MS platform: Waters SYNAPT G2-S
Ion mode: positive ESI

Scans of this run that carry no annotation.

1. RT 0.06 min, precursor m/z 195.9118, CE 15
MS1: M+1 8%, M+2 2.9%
120.9538   1000, 156.9750   958, 104.0020   812
178.9458   792, 138.9642   599, 78.9836   583
89.9407   541, 127.8860   500, 53.9452   492
117.0712   472, 148.0109   438, 140.9197   413
120.9424   396, 129.9894   333, 139.1630   333
138.9605   200

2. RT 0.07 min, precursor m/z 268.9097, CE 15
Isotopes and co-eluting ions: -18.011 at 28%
210.8803   1000, 202.8591   372, 228.8931   344
192.8715   256, 149.9243   200, 190.8765   183
166.9327   172, 194.9059   172, 210.9267   172
193.0324   167, 150.9134   161, 244.9346   156
196.8796   150, 193.8577   139, 148.9224   126
144.8693   117, 139.8630   106, 230.8850   106
181.8758   94, 138.9716   89, 167.9165   89
218.8703   89, 132.9044   83, 157.8840   83
208.8855   83, 211.8794   83, 154.1863   78
182.9351   78, 214.0120   78

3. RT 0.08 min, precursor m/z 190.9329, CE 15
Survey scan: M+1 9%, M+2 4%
132.9040   1000, 72.9374   325, 161.1330   225
133.1382   200, 97.9678   189, 150.9188   150
115.9655   125

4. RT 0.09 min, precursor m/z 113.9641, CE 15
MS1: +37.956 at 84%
72.9385   1000, 70.0672   615

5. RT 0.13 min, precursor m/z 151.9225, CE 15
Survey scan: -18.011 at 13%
72.9362   1000

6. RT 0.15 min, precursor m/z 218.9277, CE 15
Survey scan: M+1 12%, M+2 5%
217.0871   1000, 151.9219   945, 132.9035   792
215.0347   773, 138.9631   716, 133.9134   636
146.1525   471, 134.0898   358, 143.0746   358
151.9168   353, 72.9365   321, 150.9118   321
158.9229   283, 217.0940   169

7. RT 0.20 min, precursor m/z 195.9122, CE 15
138.9630   1000, 120.9544   657, 156.9737   657
150.9063   457, 122.1523   443, 56.0603   367
117.9336   343, 94.9441   314, 112.9642   285
137.9099   243, 138.9532   214, 118.9217   200

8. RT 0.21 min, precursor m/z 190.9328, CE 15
121.0776   1000, 132.9033   855, 150.9142   649
182.1068   456, 146.9221   397, 168.9257   387
166.9306   323, 114.9127   308, 154.9892   279
174.0635   279, 107.9618   221, 150.9183   212
91.0561   206, 132.9804   206, 132.8987   140
168.9208   125, 132.9083   114

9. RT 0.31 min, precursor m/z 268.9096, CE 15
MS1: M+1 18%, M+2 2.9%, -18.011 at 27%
194.2214   1000, 210.8823   875, 165.8995   650
201.8520   650, 174.8989   562, 192.8742   513
155.8593   488, 188.8820   475, 209.8709   475
187.8329   462, 226.8641   450, 173.9102   400
191.9283   375, 119.1494   373, 156.8904   363
237.2721   337, 237.2925   337, 163.9862   312
212.8705   312, 165.8864   300, 195.9111   300
219.8710   300, 139.8657   298, 216.9393   285
86.8688   262, 172.8660   249, 156.0434   238
221.8922   238, 228.8866   238, 228.8962   238
236.2826   238, 260.8006   238, 133.9094   225
173.0184   225, 221.8159   225, 258.7669   225

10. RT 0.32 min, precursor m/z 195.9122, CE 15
181.1702   1000, 138.9677   867, 122.9677   700
102.9386   600, 158.9652   560, 149.9068   533
118.9181   500, 137.1278   467

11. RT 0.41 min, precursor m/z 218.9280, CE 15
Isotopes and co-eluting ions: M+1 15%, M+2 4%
150.9127   1000, 151.9221   833, 188.8631   556
133.9133   514, 170.9187   472, 129.0643   319
169.9276   306, 172.8654   292, 163.9000   278
149.9079   264, 156.8885   264, 171.8571   236
174.9354   208, 211.8677   208

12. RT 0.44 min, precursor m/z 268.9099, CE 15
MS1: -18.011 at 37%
210.8814   1000, 192.8710   627, 224.0466   581
206.7976   441, 122.0078   309, 156.9446   302
159.9980   302, 230.2072   302, 190.8610   294
83.0914   279, 196.8470   235, 203.9009   235
125.1401   228, 213.1424   221, 188.8723   220
132.1361   213, 211.8703   213, 74.9650   191
167.8824   191, 196.8015   184, 208.8842   184
119.9642   175, 99.0917   169, 168.8849   169
189.8646   168, 72.0778   162, 182.9364   154
250.8978   154, 150.9111   140, 181.8560   140
201.2171   140, 82.8783   132, 153.1067   132
228.8892   132, 229.0165   123, 90.1088   118

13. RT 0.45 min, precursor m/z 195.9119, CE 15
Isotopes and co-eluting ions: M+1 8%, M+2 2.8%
132.9048   1000, 120.9548   855, 138.9632   755
125.9840   694, 113.9658   635, 133.9056   571
165.8502   551, 184.7876   469, 168.0706   449
112.9662   428, 156.8865   428, 128.9673   406
192.8482   388, 118.9204   367, 108.0893   366
113.9612   339, 168.9290   306

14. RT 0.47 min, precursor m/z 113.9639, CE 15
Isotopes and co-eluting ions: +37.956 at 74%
96.9644   1000

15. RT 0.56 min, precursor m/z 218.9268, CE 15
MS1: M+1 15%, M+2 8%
132.9028   1000, 151.9229   933, 217.0903   635
184.9950   473, 165.0736   378, 144.0398   365
177.0497   351, 134.8931   311, 150.9158   311
152.9298   311, 115.9703   297, 136.9344   257
192.8832   189

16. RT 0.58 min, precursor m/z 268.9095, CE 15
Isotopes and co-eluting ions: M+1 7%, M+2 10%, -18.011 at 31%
138.8271   1000, 210.8816   821, 193.8670   578
155.8586   549, 161.0853   535, 137.9178   493
210.8759   489, 184.8849   479, 190.8308   423
151.9152   408, 166.9913   408, 141.0204   394
166.9302   394, 196.1960   394, 131.8983   380
253.7632   366, 202.0019   352, 216.8262   338
167.9190   338, 132.9059   336, 254.9162   282
211.0945   268, 211.8787   268, 117.9356   253
128.8690   253, 151.9026   253, 131.0334   239
192.0006   239, 228.8818   239, 237.8815   239
209.9466   237, 72.0216   225, 150.9158   225
185.8855   225, 209.8975   225, 211.1119   225

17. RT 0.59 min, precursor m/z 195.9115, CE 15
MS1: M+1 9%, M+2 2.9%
156.9022   1000, 185.1363   934, 120.9503   600
76.9325   600, 132.9032   533, 150.9133   523
120.9551   466, 150.9883   441, 169.9270   422
150.9182   400

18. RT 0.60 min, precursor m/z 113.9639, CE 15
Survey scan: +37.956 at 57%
67.4235   1000

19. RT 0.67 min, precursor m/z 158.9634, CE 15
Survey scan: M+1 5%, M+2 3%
68.0144   1000, 56.7380   912

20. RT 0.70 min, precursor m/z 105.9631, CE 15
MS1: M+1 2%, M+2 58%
76.9880   1000

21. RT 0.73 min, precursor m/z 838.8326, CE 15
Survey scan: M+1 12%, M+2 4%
191.0412   1000, 191.0347   729, 169.9877   706
360.0149   641, 359.9507   594, 324.0459   531
419.4652   517, 561.9454   468, 305.9598   454
720.0396   454, 508.9165   440, 515.4925   433
226.9503   426, 238.1995   426, 158.9653   398
438.9267   384, 220.0715   363, 191.0740   356
680.3616   356, 431.9688   349, 447.4711   349
318.0000   346, 298.9439   342, 470.6653   342
457.0356   307, 684.1593   307, 281.0127   300
474.9750   300, 295.0267   293, 418.9857   293
588.1178   293, 662.0280   293, 359.0955   290
440.9699   286, 555.8914   286, 302.0642   279

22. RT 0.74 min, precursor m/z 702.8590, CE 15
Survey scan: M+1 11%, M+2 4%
191.0416   1000, 185.9609   526, 360.0193   458
316.9897   441, 213.0235   280, 522.1129   275
453.6838   266, 404.9230   262, 338.0315   253
233.0507   240, 234.9324   240, 425.5091   240
593.3853   236, 169.9821   223, 176.0416   220
591.4881   214, 399.0811   210, 439.4542   183
290.9861   179, 473.4588   179, 618.5970   179
402.0161   175, 192.0147   170, 304.9626   170
412.0458   170, 671.9587   170, 337.9518   162
389.0415   162, 462.9841   162, 567.9830   162
386.9118   157, 693.4388   153, 204.0808   148
248.0981   148, 278.8933   148, 185.9547   147

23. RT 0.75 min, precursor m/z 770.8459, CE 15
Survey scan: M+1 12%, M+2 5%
191.0398   1000, 203.0542   662, 185.9593   537
731.4144   483, 367.9975   430, 626.0305   338
352.2835   331, 406.9055   318, 255.2121   278
415.8396   258, 479.9450   258, 169.9888   252
352.8920   252, 474.7065   252, 641.9012   252
677.8816   252, 270.8750   238, 364.9575   232
423.9279   225, 507.0616   219, 268.9782   212
628.0901   212, 642.4015   205, 673.9260   205
724.5511   205, 518.9404   192, 668.7859   192
193.9031   185, 439.8796   172, 511.7855   172
624.0063   172, 98.9200   166, 412.1013   166
437.9475   166, 652.6897   166, 213.9973   159

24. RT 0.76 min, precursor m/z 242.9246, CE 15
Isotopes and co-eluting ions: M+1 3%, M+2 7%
203.0471   1000, 114.9475   823, 132.9006   680
81.9141   645, 232.9349   608

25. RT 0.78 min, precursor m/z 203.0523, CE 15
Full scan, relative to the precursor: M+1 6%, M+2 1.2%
78.0927   1000, 123.9755   982, 75.9502   875
170.0357   786, 203.0508   732, 105.0301   607
122.0629   607, 176.0744   589, 190.1937   589
58.9957   536, 135.1679   447, 68.9394   428
135.9512   411, 86.8946   393, 88.0565   385
110.1324   368, 172.9235   339, 196.2111   339
111.0933   286, 55.9360   268, 156.8622   268

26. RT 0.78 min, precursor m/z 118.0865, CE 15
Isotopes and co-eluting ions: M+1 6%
117.7269   1000, 118.0878   600

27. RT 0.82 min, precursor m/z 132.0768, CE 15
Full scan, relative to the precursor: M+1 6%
118.7784   1000, 115.2147   365, 92.0596   238

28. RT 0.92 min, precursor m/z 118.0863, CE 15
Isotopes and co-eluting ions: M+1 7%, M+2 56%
77.0377   1000, 58.5634   693, 88.3127   652
103.0568   435

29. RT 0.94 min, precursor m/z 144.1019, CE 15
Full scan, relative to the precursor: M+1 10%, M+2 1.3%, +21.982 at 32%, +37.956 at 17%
144.0983   1000, 142.0636   698, 60.9860   465
115.0552   442, 84.0797   349

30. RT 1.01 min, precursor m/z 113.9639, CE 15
91.0571   1000, 89.0394   634

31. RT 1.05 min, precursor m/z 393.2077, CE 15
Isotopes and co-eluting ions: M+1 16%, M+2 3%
393.2076   1000, 296.3551   8, 118.0286   7
379.2523   6, 306.9501   6, 66.0341   6
209.8773   6, 217.8376   6, 369.7860   6
324.1724   5, 227.8273   5, 114.9457   5

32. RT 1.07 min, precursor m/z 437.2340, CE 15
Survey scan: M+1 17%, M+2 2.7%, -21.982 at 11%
437.2334   1000, 98.9759   5

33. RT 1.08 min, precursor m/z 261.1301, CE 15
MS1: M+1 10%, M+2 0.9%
98.9747   1000, 261.1271   968, 56.9658   573
196.9217   427, 145.0153   373, 204.0260   373
139.9534   333, 141.9567   333, 154.8967   333
179.9425   320, 132.8858   306, 204.9075   280
167.8684   267, 185.8835   267, 97.9696   253
136.9168   240, 150.9066   240, 156.9599   240
157.9664   240, 138.9651   222, 182.9320   213
84.0901   200, 114.9586   200, 155.1535   200
188.8778   200, 158.9526   187

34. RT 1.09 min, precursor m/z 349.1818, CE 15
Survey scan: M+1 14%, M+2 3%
349.1813   1000, 270.8375   56, 232.7737   43
214.8225   40, 204.8332   39, 73.0480   38
231.0118   38, 168.8629   33, 265.8130   31
155.9483   29, 158.9650   29, 189.9430   29
199.0406   29, 271.8125   29, 284.8442   29
139.9536   27, 184.0249   27, 132.9261   26
159.0278   26, 232.9550   26, 248.9140   26
310.9815   26, 111.8686   26, 114.8793   25
190.9508   25, 224.9172   25, 150.9187   23
199.8830   23, 309.7898   23, 98.9751   21
127.0743   21, 148.9864   21, 189.8706   21
337.7112   21, 147.9004   20, 170.0140   20

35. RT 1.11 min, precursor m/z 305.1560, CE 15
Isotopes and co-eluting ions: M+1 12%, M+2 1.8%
305.1562   1000, 298.2368   62, 143.0403   34
54.0321   33, 126.9499   31, 142.8654   31
176.9526   31, 60.9301   30, 123.8904   28
125.9597   28, 169.9652   25, 209.8705   25
187.7885   24, 139.0191   23, 244.1894   23
259.9991   23, 138.1300   22, 274.2768   21
200.7785   20, 290.3075   20, 194.8533   20
130.0383   19, 267.7361   19, 146.9818   19
181.1524   19, 282.9921   19, 301.6861   18
148.9197   17, 223.2344   17, 128.9492   16
169.8741   16, 188.7970   16, 227.7918   16
247.8892   16, 190.8754   16, 249.8983   16

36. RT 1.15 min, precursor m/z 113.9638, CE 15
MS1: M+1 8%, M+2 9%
113.9658   1000, 114.0887   626, 113.9612   498

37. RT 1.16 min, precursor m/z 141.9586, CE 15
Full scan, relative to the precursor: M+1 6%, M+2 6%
128.0506   1000, 102.0145   294

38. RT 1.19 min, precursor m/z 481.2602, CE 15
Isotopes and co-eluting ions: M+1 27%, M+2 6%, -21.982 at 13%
481.2616   1000, 182.8803   42, 199.0289   40
421.1388   34, 241.0350   30, 349.9821   30
208.9353   29, 319.1539   28, 472.0930   28
94.9389   26, 139.8838   25, 381.4128   25
324.7806   25, 171.0311   24, 475.5205   24
192.0792   23, 304.0695   23, 57.0782   23
286.9248   22, 271.9302   22, 233.8612   20
246.1949   20, 326.8437   20, 365.9344   20
418.1506   20, 142.1781   20, 248.8630   20
317.8965   20, 318.2831   20, 323.9173   20
376.3381   20, 181.0526   19, 442.2622   19
260.8152   19, 385.4571   19, 455.4185   19

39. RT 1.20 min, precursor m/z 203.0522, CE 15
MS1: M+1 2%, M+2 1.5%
115.9440   1000, 136.0180   857, 113.9642   833
165.9032   738, 112.9043   736, 97.9698   619
132.0832   619, 119.0682   591, 144.0792   571
128.0602   548, 146.0611   524, 115.0533   444
189.0464   405, 168.9262   381, 100.9501   357
139.9778   357

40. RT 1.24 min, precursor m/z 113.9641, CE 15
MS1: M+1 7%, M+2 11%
59.9979   1000, 58.9559   957, 112.0371   826
72.9356   652
